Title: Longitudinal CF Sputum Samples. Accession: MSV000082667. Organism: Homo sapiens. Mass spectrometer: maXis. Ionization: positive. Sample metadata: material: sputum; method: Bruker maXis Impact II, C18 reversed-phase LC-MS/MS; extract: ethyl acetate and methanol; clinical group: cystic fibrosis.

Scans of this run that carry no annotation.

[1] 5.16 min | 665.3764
strong (>30%): 173.126
medium (5-30%): 429.290 428.287 332.162 331.233 261.127 260.195 201.123 174.130 170.102 169.096 147.110 141.100 136.073 129.103 120.077 87.093 86.091

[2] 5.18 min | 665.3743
strong (>30%): 428.288 173.126 136.074 86.092
medium (5-30%): 591.352 332.159 282.184 260.199 255.109 233.126 201.122 174.128 169.094 147.110 141.101 129.100 120.076 70.060

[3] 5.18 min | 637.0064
strong (>30%): 120.077
medium (5-30%): 522.302 517.311 446.274 361.184 219.147 213.156 212.070 185.054 136.072 121.078 120.042 110.068 86.091 70.060

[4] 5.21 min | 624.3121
strong (>30%): 622.030
medium (5-30%): 558.014 540.007 529.207 501.216 477.999 455.989 415.973 286.140 268.112 247.113 213.160 185.161 137.055 129.099 110.069 86.091 70.061

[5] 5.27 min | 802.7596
strong (>30%): 245.077 217.080
medium (5-30%): 737.369 551.299 418.217 417.718 344.145 315.129 284.137 246.080 218.081 199.068 181.056 136.073 102.051 101.066 86.092 72.077

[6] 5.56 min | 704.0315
strong (>30%): 349.151 202.081 174.085 120.077
medium (5-30%): 660.356 586.821 522.309 331.140 329.149 314.118 230.076 219.147 207.112 184.071 157.057 121.080 87.050 86.092

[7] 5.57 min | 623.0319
strong (>30%): 623.027 558.022 540.010 475.994 393.970
medium (5-30%): 477.983 455.990 351.175 209.077 123.039 120.075

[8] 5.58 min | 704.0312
strong (>30%): 331.142 202.081 174.086 120.078 86.092
medium (5-30%): 660.854 349.152 329.147 243.135 230.076 229.155 219.150 207.111 184.070 170.090 157.058 115.049 70.059

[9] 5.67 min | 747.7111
strong (>30%): 246.090 207.112 201.068 120.077 104.049
medium (5-30%): 717.398 716.896 703.373 517.308 333.122 329.145 315.113 235.108 230.075 229.066 202.079 157.056 86.091

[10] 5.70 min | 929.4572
strong (>30%): 260.105 203.084
medium (5-30%): 906.464 677.399 564.313 504.234 373.189 345.195 302.152 288.203 261.109 246.092 175.088 143.115 127.084 120.077 104.049 86.093

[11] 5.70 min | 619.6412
strong (>30%): 564.315 540.004 477.987 475.998 231.099 230.091 175.089 129.103 110.068 86.092
medium (5-30%): 417.241 268.123 143.113

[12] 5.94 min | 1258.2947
strong (>30%): 401.206
medium (5-30%): 1101.030 704.888 655.864 655.371 605.830 589.285 502.253 456.213 403.201 402.210 383.196 304.144 302.138 285.127 284.127 213.086 185.091

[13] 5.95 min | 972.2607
strong (>30%): 286.177 253.119 173.089 166.084 159.089 145.095 136.072 129.099 120.078
medium (5-30%): 673.317 672.819 472.257 302.135 300.171 284.139 186.122 86.092 72.076

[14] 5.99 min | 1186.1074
strong (>30%): 401.203
medium (5-30%): 502.254 452.279 451.272 402.209 385.174 383.189 300.176 285.131 284.124 238.138 237.134 215.137 213.086 187.072 185.091 136.071 86.090

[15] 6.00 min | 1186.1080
strong (>30%): 401.203 213.087
medium (5-30%): 589.287 553.262 529.275 502.253 472.194 452.274 451.262 402.205 383.198 350.221 304.151 286.178 284.127 237.135 189.121 173.091

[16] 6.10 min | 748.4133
strong (>30%): 283.129 258.144 182.078 136.072 129.099 86.092
medium (5-30%): 277.164 265.121 259.150 249.161 233.165 230.149 219.146 165.052 145.061 120.077 84.075 72.075

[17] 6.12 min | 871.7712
strong (>30%): 345.196 260.106 203.083 175.089 143.116 127.084
medium (5-30%): 831.936 831.431 774.409 717.399 716.899 373.191 333.125 261.108 246.089 120.078 104.049 86.091

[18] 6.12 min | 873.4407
strong (>30%): 716.900 345.195 260.106 203.084 175.088 127.083
medium (5-30%): 831.937 831.432 774.412 717.401 373.191 346.197 333.123 261.109 143.115 120.077 104.049 86.091

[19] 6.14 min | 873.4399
strong (>30%): 345.197 260.106 203.084 175.089 127.084
medium (5-30%): 831.436 717.400 716.899 373.192 302.152 261.111 246.090 202.082 189.069 143.115 120.079 104.048 86.092

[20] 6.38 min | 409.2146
strong (>30%): 190.049 172.037
medium (5-30%): 353.151 335.141 173.041 164.106
weak (<5%): 354.166 349.197 336.140 281.090 263.079 223.085 191.053 182.116

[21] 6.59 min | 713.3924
strong (>30%): 277.155 249.159 243.135 136.073 86.092
medium (5-30%): 356.218 348.194 314.169 302.136 250.162 242.147 215.137 173.090 145.096 137.076 129.100 123.039 102.052

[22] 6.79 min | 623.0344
strong (>30%): 623.042 558.016 540.013 478.004 475.999 365.201 351.218 137.055
medium (5-30%): 269.136

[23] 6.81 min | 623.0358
strong (>30%): 623.030 558.010 540.007 477.998 393.976 237.113
medium (5-30%): 475.995 331.956

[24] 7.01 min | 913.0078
strong (>30%): 348.193 277.156 249.162 243.135 86.092
medium (5-30%): 518.298 419.231 406.201 355.235 302.133 261.147 244.137 242.150 215.139 197.129 136.072 132.100 102.050

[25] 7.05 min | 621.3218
strong (>30%): 618.191 559.174 558.015 540.009 477.998 475.994 455.996 413.974 123.039 121.060

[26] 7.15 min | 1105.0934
strong (>30%): 760.419 725.897 631.387 519.299 518.299 516.276 490.299 419.231 403.195 386.167 348.192 314.146 277.155 249.159 243.131 243.107 136.073 86.092

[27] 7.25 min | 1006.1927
strong (>30%): 447.189 343.198 284.126 283.130 215.136 187.144 136.072 101.067
medium (5-30%): 789.413 661.318 560.275 532.279 419.192 267.116 232.167 120.076 86.093 84.040

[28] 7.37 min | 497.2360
strong (>30%): 313.157 295.150 293.154 276.149 275.143 265.159 205.064 179.084 171.078 121.061 107.080
medium (5-30%): 361.143 296.158 260.120 257.130 251.141 249.127 247.150

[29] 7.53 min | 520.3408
strong (>30%): 184.072 104.103
medium (5-30%): 520.341 185.075 124.997 86.092
weak (<5%): 502.334 337.274 258.110 166.063 105.107

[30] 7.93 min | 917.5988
strong (>30%): 789.994 483.362 482.360 339.289
medium (5-30%): 791.003 565.952 544.341 480.307 439.307 438.301 340.298 284.296 266.286 184.072 137.054 123.037 105.111 104.102

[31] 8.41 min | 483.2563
strong (>30%): 341.305
medium (5-30%): 342.307 310.313
weak (<5%): 421.270 343.317 311.312 237.114 209.074 193.085 181.083 165.047 155.006 123.111 123.079 123.039 98.982 85.097

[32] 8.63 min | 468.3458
strong (>30%): 294.315
medium (5-30%): 327.325 312.324 295.319 209.081 181.083 155.006 142.022 123.071 123.034 98.980 97.058 85.096 84.077

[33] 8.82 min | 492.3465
strong (>30%): 320.332
medium (5-30%): 492.345 418.314 338.341 321.337 155.009 98.981
weak (<5%): 419.314 339.340 249.109 168.076 123.074 123.039 97.097 97.061 95.080 84.075 81.066

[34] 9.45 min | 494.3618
strong (>30%): 322.348
medium (5-30%): 494.366 420.321 340.358 323.353 155.008 98.981
weak (<5%): 491.298 476.354 341.361 324.355 313.202 193.082 163.069 123.036 121.058 111.078 84.076

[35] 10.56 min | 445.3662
strong (>30%): 445.365
medium (5-30%): 237.109 123.040
weak (<5%): 255.124 251.120 195.096 183.058 137.055

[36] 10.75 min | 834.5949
strong (>30%): 492.477 264.268 236.236 184.071
medium (5-30%): 493.480 474.467 462.464 283.282 282.280 265.273 254.248 252.266 237.240 224.236 123.039
weak (<5%): 255.125 228.232 181.083

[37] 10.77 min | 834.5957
strong (>30%): 492.480 264.268 236.238 184.073
medium (5-30%): 493.480 475.473 474.467 462.466 282.280 265.272 254.247 252.267 237.239 224.235 137.053 123.039
weak (<5%): 494.483 255.255

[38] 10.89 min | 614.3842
strong (>30%): 264.269 138.052
medium (5-30%): 520.509 282.279 265.271 252.269 237.108 221.113 209.079 204.085 186.075 183.058 181.081 168.064 144.062 139.055 126.054 123.040

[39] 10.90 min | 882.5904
strong (>30%): 882.590 184.072
medium (5-30%): 628.544 627.533 305.986 295.154 283.023 281.141 277.145 255.119 237.110 193.083 165.087 137.055 124.996
weak (<5%): 497.231 449.292 185.077

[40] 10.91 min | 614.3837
strong (>30%): 264.269 138.052
medium (5-30%): 520.512 282.279 265.273 252.267 204.085 186.075 168.064 144.063 126.052 123.038 96.039
weak (<5%): 521.513 502.498 366.138 181.081 139.056

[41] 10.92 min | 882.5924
strong (>30%): 882.594 184.072
medium (5-30%): 283.012 249.111 237.148 225.078 185.073 181.078 179.064 137.056 123.036
weak (<5%): 603.541 545.452 409.215 265.145

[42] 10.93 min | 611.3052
strong (>30%): 264.268 138.053
medium (5-30%): 520.510 282.279 265.274 252.268 204.087 168.064 144.064 126.051 123.037
weak (<5%): 325.163 253.273 237.103 221.114 186.076 139.056 137.053

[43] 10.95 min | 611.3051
strong (>30%): 264.270 138.052
medium (5-30%): 520.508 502.501 323.149 282.280 265.275 252.268 251.126 204.085 193.080 186.074 168.065 144.062 137.054 126.052 123.037 96.037

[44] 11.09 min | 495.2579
strong (>30%): 323.145 267.133 263.129 253.138 251.125 237.108 211.092 195.097 193.082 181.083 163.072 137.054 123.038 121.058
medium (5-30%): 493.245 309.165 191.070 179.101

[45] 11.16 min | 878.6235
strong (>30%): 264.269 184.072
medium (5-30%): 537.512 536.506 519.502 518.495 506.497 282.277 265.270 255.116 252.271 123.037
weak (<5%): 520.502 272.255 253.270 197.075 185.075 181.080

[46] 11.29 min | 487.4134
strong (>30%): 487.412
medium (5-30%): 485.391 197.077 123.039
weak (<5%): 251.130 223.084 165.092 121.099 95.088

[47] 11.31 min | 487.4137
strong (>30%): 487.414
medium (5-30%): 485.396 137.055 123.038
weak (<5%): 267.127 249.108 237.108 225.069 183.067 181.083 177.166 165.090 123.074 121.098 121.062 109.098 95.082

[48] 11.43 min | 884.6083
strong (>30%): 884.607
medium (5-30%): 184.071
weak (<5%): 627.536 425.225 341.309 325.163 283.020 279.120 255.127 237.115 223.092 221.112 209.074 197.075 195.100 193.084 181.081 123.038

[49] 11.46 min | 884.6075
strong (>30%): 884.607
medium (5-30%): 184.070
weak (<5%): 722.556 455.228 441.248 387.195 381.186 371.198 365.108 283.021 255.118 197.079 195.096 193.080 179.103 165.051 137.054 123.038

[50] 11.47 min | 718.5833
strong (>30%): 538.522 300.289 184.072
medium (5-30%): 556.526 539.519 339.291 318.300 301.297 282.279 265.270 264.269 255.117 237.110 235.131 185.079 137.053 123.037 86.092

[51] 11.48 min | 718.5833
strong (>30%): 538.518 300.290 184.071
medium (5-30%): 556.527 539.528 318.302 301.292 282.278 265.262 264.269 256.260 255.121 211.094 181.080 123.038
weak (<5%): 520.504 341.161 137.054

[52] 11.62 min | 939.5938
strong (>30%): 939.595
medium (5-30%): 937.578 415.172 255.120
weak (<5%): 529.305 528.305 527.295 473.227 472.240 471.242 383.212 235.125 223.091 219.175 209.077 195.098 181.084 123.035

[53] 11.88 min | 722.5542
strong (>30%): 722.555 184.071
weak (<5%): 720.560 681.483 379.174 365.195 361.273 313.163 271.114 255.120 253.103 237.108 193.083 185.075 181.085 164.008 137.053 123.038

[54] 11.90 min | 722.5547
strong (>30%): 722.555 184.071
medium (5-30%): 185.073
weak (<5%): 681.482 381.191 379.174 365.160 361.273 339.290 337.278 223.093 209.078 195.099 181.084 137.054 124.998 123.036 97.059

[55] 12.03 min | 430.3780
strong (>30%): 165.088
medium (5-30%): 261.183 219.138 206.123 205.120 201.123 191.110 177.089 166.091 163.110 149.096 137.093 135.076 123.039
weak (<5%): 275.202 176.075 175.109 165.055

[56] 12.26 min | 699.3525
strong (>30%): 339.291 337.274 253.103 184.072 181.082 123.038
medium (5-30%): 697.583 395.162 369.191 341.158 340.296 307.151 255.122 251.128 237.109 225.071 223.092 193.082

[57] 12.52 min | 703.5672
strong (>30%): 184.073
medium (5-30%): 701.563 364.257 340.299 339.290 308.295 279.275 195.095 185.077 181.085 123.039 109.094
weak (<5%): 237.107 207.099 137.052 125.128 123.113 83.080

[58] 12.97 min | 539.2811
strong (>30%): 264.268
medium (5-30%): 282.276 265.269 252.269 237.108 235.132 181.081 137.056 123.037
weak (<5%): 537.295 321.167 295.154 295.116 279.121 251.123 223.095 193.081 163.070

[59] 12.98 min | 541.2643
strong (>30%): 264.268
medium (5-30%): 295.154 282.278 265.272 252.267
weak (<5%): 311.142 293.170 293.137 283.283 267.120 255.120 253.272 223.092 181.081 179.066 137.055 123.040 121.058

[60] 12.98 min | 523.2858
strong (>30%): 264.269
medium (5-30%): 521.273 335.186 295.152 282.280 279.154 279.126 265.273 251.128 237.114 223.095 209.076 195.096 193.083 181.083 179.101 137.054 123.038
